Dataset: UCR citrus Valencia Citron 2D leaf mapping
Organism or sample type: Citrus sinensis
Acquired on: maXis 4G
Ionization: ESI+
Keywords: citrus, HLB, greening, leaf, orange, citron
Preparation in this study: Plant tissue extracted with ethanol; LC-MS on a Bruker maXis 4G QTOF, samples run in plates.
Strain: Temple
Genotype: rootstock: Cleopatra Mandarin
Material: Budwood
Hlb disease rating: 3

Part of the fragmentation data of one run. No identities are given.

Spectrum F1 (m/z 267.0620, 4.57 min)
[135.083 : 50, 138.132 : 39, 145.100 : 52, 151.045 : 72, 177.051 : 63, 199.959 : 44, 205.162 : 39, 230.928 : 39, 245.087 : 100, 247.165 : 37, 248.091 : 63, 248.924 : 44, 264.083 : 61, 265.083 : 43]

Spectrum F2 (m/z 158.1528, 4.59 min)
[83.048 : 9, 102.092 : 7, 106.991 : 9, 125.003 : 36, 133.974 : 27, 135.959 : 6, 142.986 : 43, 158.152 : 100]

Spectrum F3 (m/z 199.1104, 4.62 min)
[143.083 : 16, 145.065 : 23, 155.062 : 13, 157.062 : 51, 158.071 : 28, 170.062 : 16, 171.080 : 29, 174.970 : 100, 175.952 : 14, 175.969 : 14, 176.979 : 20, 183.080 : 13, 184.087 : 69, 199.108 : 97]

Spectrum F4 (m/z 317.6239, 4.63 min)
[220.093 : 15, 229.096 : 13, 230.087 : 9, 234.091 : 15, 238.102 : 26, 243.099 : 14, 252.099 : 15, 261.107 : 14, 273.077 : 10, 283.101 : 100, 284.121 : 11, 291.088 : 11, 295.107 : 18, 306.118 : 10]

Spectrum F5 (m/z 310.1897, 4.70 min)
[95.005 : 10, 134.040 : 10, 134.058 : 37, 135.062 : 10, 143.078 : 14, 144.080 : 81, 145.083 : 9, 187.142 : 10, 265.130 : 100, 266.135 : 16, 278.944 : 16, 287.925 : 10, 289.140 : 17, 294.135 : 9]

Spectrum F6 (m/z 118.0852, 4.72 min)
[117.056 : 5, 118.057 : 7, 118.086 : 100, 118.122 : 10]

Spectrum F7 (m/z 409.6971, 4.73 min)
[130.061 : 11, 169.102 : 4, 214.063 : 4, 241.051 : 4, 268.093 : 4, 327.164 : 5, 349.084 : 3, 350.877 : 4, 360.185 : 6, 368.135 : 4, 374.684 : 9, 387.196 : 4, 392.180 : 4, 409.697 : 100]

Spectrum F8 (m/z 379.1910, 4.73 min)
[124.086 : 9, 159.009 : 100, 161.001 : 10, 177.016 : 6, 182.075 : 6, 225.097 : 8, 232.927 : 6, 255.289 : 7, 266.844 : 5, 269.927 : 6, 272.936 : 9, 337.065 : 13, 371.187 : 6, 377.054 : 6]

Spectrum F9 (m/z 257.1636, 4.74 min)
[83.048 : 19, 114.089 : 3, 132.078 : 11, 143.066 : 3, 144.079 : 99, 145.083 : 9, 175.122 : 70, 176.127 : 6, 210.997 : 4, 214.123 : 4, 226.121 : 5, 227.069 : 4, 229.047 : 4, 257.164 : 100]

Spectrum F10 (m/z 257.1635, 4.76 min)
[83.049 : 29, 84.054 : 5, 114.089 : 3, 117.071 : 5, 132.080 : 15, 144.080 : 100, 145.084 : 18, 175.121 : 54, 176.122 : 9, 226.126 : 7, 229.053 : 7, 244.070 : 4, 252.943 : 5, 257.163 : 81]

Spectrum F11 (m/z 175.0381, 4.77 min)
[118.041 : 9, 132.081 : 12, 144.048 : 26, 153.038 : 8, 156.966 : 14, 158.004 : 10, 161.035 : 12, 162.039 : 9, 163.005 : 9, 164.097 : 11, 170.043 : 9, 170.921 : 10, 171.048 : 82, 175.036 : 100]

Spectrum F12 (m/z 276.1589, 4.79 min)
[95.010 : 10, 99.963 : 13, 203.935 : 10, 216.942 : 20, 229.132 : 11, 234.951 : 100, 236.936 : 10, 243.952 : 19, 248.004 : 14, 252.038 : 13, 252.956 : 30, 254.147 : 20, 257.965 : 15, 273.259 : 12]

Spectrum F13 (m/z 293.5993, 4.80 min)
[118.028 : 20, 133.100 : 25, 175.039 : 30, 179.039 : 22, 217.155 : 20, 222.070 : 22, 229.154 : 23, 230.093 : 20, 250.941 : 20, 251.062 : 34, 252.080 : 23, 264.041 : 20, 273.091 : 59, 282.095 : 100]

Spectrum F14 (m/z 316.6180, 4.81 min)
[143.084 : 6, 149.056 : 6, 158.992 : 6, 175.038 : 11, 209.083 : 6, 217.074 : 6, 260.095 : 7, 273.090 : 22, 282.093 : 100, 283.103 : 6, 291.099 : 15, 294.100 : 12, 297.148 : 6, 315.076 : 8]

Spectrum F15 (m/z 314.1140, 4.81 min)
[137.044 : 5, 149.060 : 13, 192.079 : 4, 213.121 : 4, 215.085 : 4, 243.076 : 4, 245.094 : 4, 282.055 : 5, 282.093 : 100, 283.086 : 6, 294.102 : 10, 298.104 : 5, 301.100 : 7, 303.101 : 4]

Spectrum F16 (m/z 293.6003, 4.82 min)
[173.131 : 17, 207.038 : 16, 214.098 : 21, 215.043 : 10, 224.096 : 10, 229.079 : 10, 229.099 : 11, 242.088 : 15, 252.114 : 13, 252.154 : 12, 273.041 : 12, 273.086 : 21, 282.093 : 100, 285.093 : 11]

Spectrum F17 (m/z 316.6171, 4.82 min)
[97.991 : 5, 149.060 : 8, 181.074 : 4, 189.041 : 5, 195.074 : 5, 251.092 : 5, 260.090 : 7, 273.087 : 13, 282.056 : 5, 282.093 : 100, 283.099 : 7, 291.095 : 6, 294.110 : 10, 315.082 : 7]

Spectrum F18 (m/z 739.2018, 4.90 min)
[345.091 : 3, 365.097 : 57, 366.100 : 12, 367.085 : 12, 395.009 : 4, 395.033 : 7, 395.109 : 100, 396.115 : 18, 397.123 : 27, 398.129 : 3, 406.134 : 4, 437.155 : 4, 578.176 : 3, 737.213 : 6]

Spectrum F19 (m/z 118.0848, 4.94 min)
[116.034 : 13, 118.086 : 100]

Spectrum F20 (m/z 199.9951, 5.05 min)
[157.025 : 13, 158.001 : 13, 158.969 : 11, 174.982 : 17, 175.962 : 10, 176.051 : 12, 176.977 : 23, 181.985 : 19, 185.046 : 12, 189.050 : 13, 191.969 : 11, 193.977 : 15, 195.052 : 14, 199.994 : 100]

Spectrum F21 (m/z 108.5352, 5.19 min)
[87.003 : 100, 87.999 : 61, 90.945 : 31, 93.018 : 63, 95.876 : 21, 96.013 : 50, 100.121 : 24]

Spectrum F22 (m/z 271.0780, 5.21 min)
[177.033 : 40, 219.026 : 34, 226.028 : 28, 233.037 : 50, 240.999 : 27, 241.052 : 59, 251.034 : 35, 252.061 : 100, 253.060 : 27, 257.067 : 46, 257.210 : 27, 261.064 : 40, 262.913 : 31, 264.748 : 39]

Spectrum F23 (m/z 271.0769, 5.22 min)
[201.088 : 18, 224.039 : 22, 232.052 : 23, 233.038 : 98, 241.053 : 18, 242.043 : 63, 248.063 : 29, 251.035 : 38, 252.027 : 27, 252.063 : 100, 257.068 : 39, 258.049 : 18, 260.070 : 43, 269.084 : 20]

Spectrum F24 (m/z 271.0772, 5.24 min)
[204.020 : 17, 211.009 : 17, 233.037 : 100, 236.016 : 14, 241.048 : 24, 242.045 : 21, 248.061 : 21, 251.039 : 27, 252.055 : 17, 258.048 : 14, 259.061 : 16, 260.062 : 16, 261.055 : 14, 269.080 : 17]

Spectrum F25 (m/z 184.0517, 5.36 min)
[120.047 : 8, 134.014 : 14, 139.041 : 8, 146.031 : 9, 147.988 : 9, 152.029 : 10, 155.017 : 12, 165.945 : 8, 168.039 : 9, 170.040 : 67, 177.981 : 16, 179.045 : 100, 182.054 : 50, 182.189 : 13]

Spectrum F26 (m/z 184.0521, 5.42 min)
[142.046 : 8, 152.028 : 8, 156.113 : 5, 159.966 : 5, 161.034 : 41, 161.180 : 4, 169.895 : 6, 170.011 : 8, 170.041 : 100, 171.044 : 5, 173.044 : 6, 179.045 : 26, 180.030 : 5, 182.050 : 23]

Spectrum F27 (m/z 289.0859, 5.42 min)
[161.035 : 6, 170.038 : 4, 211.074 : 7, 213.054 : 5, 229.086 : 19, 248.059 : 5, 251.068 : 16, 257.064 : 24, 266.071 : 86, 266.283 : 4, 267.069 : 4, 269.075 : 4, 275.075 : 100, 287.082 : 7]

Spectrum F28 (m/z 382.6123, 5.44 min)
[175.037 : 12, 187.035 : 6, 211.074 : 8, 229.083 : 18, 257.065 : 28, 266.069 : 75, 275.074 : 34, 285.042 : 11, 303.053 : 24, 321.064 : 5, 362.098 : 14, 371.103 : 100, 372.108 : 7, 380.108 : 37]

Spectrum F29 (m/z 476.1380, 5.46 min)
[175.038 : 4, 229.084 : 36, 230.088 : 6, 251.067 : 100, 252.070 : 9, 257.062 : 8, 266.069 : 21, 269.078 : 32, 275.073 : 7, 303.053 : 5, 365.106 : 4, 371.105 : 24, 380.108 : 9, 476.139 : 6]

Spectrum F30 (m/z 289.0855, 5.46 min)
[161.037 : 4, 175.038 : 7, 183.080 : 4, 187.038 : 4, 211.074 : 9, 229.084 : 18, 248.056 : 8, 251.067 : 10, 257.065 : 26, 266.070 : 80, 267.072 : 6, 275.075 : 100, 276.076 : 6, 285.041 : 7]
